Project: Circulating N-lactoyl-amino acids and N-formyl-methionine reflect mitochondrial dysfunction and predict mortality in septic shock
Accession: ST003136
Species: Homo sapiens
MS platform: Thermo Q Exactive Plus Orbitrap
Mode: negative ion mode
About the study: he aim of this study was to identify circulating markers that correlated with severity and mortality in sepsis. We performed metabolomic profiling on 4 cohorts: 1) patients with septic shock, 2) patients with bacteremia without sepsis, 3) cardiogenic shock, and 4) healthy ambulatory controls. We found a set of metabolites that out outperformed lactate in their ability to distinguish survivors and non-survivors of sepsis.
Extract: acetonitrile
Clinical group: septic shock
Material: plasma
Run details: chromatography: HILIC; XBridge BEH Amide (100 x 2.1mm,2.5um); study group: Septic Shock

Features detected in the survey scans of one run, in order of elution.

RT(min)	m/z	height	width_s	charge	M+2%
4.78	208.061	5.4e4	7	-	-
4.78	213.095	4.9e4	6	-	-
4.78	343.187	3.6e4	7	-	-
4.78	855.935	3.3e4	8	-	-
4.78	74.033	3.0e4	18	-	-
4.79	360.130	4.6e5	7	1	-
4.79	111.438	3.0e5	8	-	-
4.79	541.265	1.5e5	6	1	-
4.79	383.123	1.4e5	5	-	-
4.79	903.835	1.0e5	14	-	-
4.79	985.885	8.7e4	7	-	-
4.79	111.549	6.6e4	8	-	-
4.79	93.035	6.4e4	7	-	-
4.79	111.436	6.2e4	8	-	-
4.79	405.104	4.9e4	5	-	-
4.79	122.000	4.8e4	7	-	-
4.79	905.832	4.2e4	12	-	-
4.79	140.023	3.8e4	8	-	-
4.79	278.044	3.8e4	6	-	-
4.79	98.100	3.5e4	7	-	-
4.79	401.061	2.8e4	5	-	-
4.81	96.021	6.0e5	7	-	-
4.81	183.029	4.8e5	8	-	-
4.81	262.070	4.4e5	8	1	-
4.81	385.088	3.5e5	6	1	-
4.81	217.083	2.0e5	6	-	-
4.81	592.074	1.7e5	5	-	-
4.81	488.160	1.4e5	6	1	-
4.81	111.031	1.1e5	8	-	-
4.81	202.048	8.6e4	8	-	-
4.81	403.027	8.3e4	5	-	-
4.81	884.874	6.6e4	13	-	-
4.81	365.071	5.9e4	5	-	-
4.81	590.108	5.7e4	5	-	-
4.81	241.988	5.4e4	6	-	-
4.81	937.809	5.3e4	12	-	-
4.81	729.952	4.5e4	5	-	-
4.81	269.088	4.1e4	8	-	-
4.83	264.035	3.6e5	7	-	-
4.83	239.991	1.7e5	6	-	-
